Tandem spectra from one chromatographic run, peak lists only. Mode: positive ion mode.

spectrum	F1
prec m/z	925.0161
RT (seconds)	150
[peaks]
[922.010, 100]
[923.014, 39]
[677.977, 5]
[789.988, 4]
[565.960, 3]

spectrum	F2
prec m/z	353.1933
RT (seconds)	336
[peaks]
[353.193, 100]

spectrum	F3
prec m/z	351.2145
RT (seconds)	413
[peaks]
[351.213, 100]
[211.067, 7]
[349.163, 5]
[335.216, 4]

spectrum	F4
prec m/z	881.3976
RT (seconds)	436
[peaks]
[467.194, 100]
[437.194, 61]
[468.198, 37]
[438.198, 20]
[469.199, 9]
[439.200, 3]

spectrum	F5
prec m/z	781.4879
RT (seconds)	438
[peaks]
[410.221, 100]
[428.232, 45]
[467.195, 23]
[411.224, 16]
[429.232, 15]
[781.488, 11]
[394.254, 9]
[468.194, 6]
[395.259, 5]

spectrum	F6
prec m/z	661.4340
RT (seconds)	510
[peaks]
[661.433, 100]
[589.395, 35]
[518.348, 8]

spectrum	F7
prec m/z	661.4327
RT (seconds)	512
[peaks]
[661.433, 100]
[589.396, 42]
[343.221, 14]
[590.400, 14]

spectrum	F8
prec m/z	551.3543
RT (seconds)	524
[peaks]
[551.355, 100]
[551.266, 12]

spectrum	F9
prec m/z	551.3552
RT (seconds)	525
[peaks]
[551.354, 100]
[551.265, 5]

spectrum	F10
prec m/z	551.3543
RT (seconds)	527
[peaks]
[551.355, 100]
[551.259, 16]

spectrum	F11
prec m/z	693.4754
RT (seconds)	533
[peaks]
[693.477, 100]

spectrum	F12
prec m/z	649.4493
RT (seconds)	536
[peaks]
[649.449, 100]
[647.412, 13]
[379.295, 5]
[280.227, 5]
[511.376, 4]
[539.374, 4]
[351.287, 4]

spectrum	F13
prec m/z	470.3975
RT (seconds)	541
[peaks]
[470.399, 100]
[468.381, 12]

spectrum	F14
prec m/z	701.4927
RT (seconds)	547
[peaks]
[701.494, 100]
[184.073, 13]
[185.075, 1]
[673.493, 1]

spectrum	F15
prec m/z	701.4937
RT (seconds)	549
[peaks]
[701.493, 100]
[184.073, 15]
[674.506, 1]

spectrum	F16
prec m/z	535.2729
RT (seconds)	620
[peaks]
[535.273, 100]
[476.257, 7]
[463.286, 5]
[507.275, 5]
[477.260, 2]
[520.247, 2]
[447.218, 2]
[508.279, 2]
[464.288, 2]
[506.230, 1]
[462.241, 1]
[448.260, 1]
[492.250, 1]
[461.233, 1]
[521.251, 1]
[475.249, 1]
[478.256, 1]

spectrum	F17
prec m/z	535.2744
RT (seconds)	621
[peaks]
[535.274, 100]
[476.258, 14]
[463.286, 9]
[507.276, 8]
[477.260, 5]
[520.247, 4]
[447.219, 3]
[464.288, 3]
[462.240, 3]
[506.231, 3]
[508.278, 3]
[448.259, 2]
[492.252, 2]
[461.233, 2]
[475.249, 1]
[433.238, 1]
[521.249, 1]
[493.254, 1]

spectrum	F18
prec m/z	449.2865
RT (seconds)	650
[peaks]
[449.287, 100]
[307.188, 13]
[308.189, 4]

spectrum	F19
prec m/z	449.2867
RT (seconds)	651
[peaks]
[449.286, 100]
[307.188, 14]
[308.191, 4]
[165.091, 2]

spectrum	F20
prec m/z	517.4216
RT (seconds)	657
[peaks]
[517.421, 100]
[515.375, 4]

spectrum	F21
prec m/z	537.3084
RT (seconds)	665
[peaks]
[537.309, 100]
[535.264, 19]
[260.235, 10]
[261.241, 5]

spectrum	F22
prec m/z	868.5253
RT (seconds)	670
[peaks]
[868.525, 100]
[424.275, 12]
[445.253, 7]
[321.205, 7]
[423.274, 6]
[209.154, 6]
[210.158, 6]
[425.277, 5]
[406.268, 4]
[322.204, 4]
[143.068, 4]
[340.219, 4]

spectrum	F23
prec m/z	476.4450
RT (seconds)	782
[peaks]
[462.466, 100]
[280.263, 60]
[254.284, 22]
[476.444, 15]
[240.231, 3]
[224.235, 3]
[109.101, 2]
[255.286, 2]
[238.215, 2]

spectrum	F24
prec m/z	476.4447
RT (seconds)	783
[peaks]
[462.466, 100]
[280.263, 67]
[254.283, 19]
[240.231, 7]
[476.445, 7]

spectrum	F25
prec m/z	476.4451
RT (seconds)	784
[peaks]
[462.466, 100]
[280.263, 67]
[254.283, 21]
[240.231, 16]
[224.236, 9]
[222.221, 7]
[127.111, 6]
[476.444, 5]
[109.100, 3]
[95.086, 2]
[207.174, 2]

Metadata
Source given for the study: Homo sapiens
Instrument: maXis
Preparation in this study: Dust extracts analysed by reversed-phase LC on a Bruker maXis QTOF, positive mode data-dependent MS/MS, m/z 50-2000, 16 min gradient.
Project: Mattress Dust
Keywords: asthma
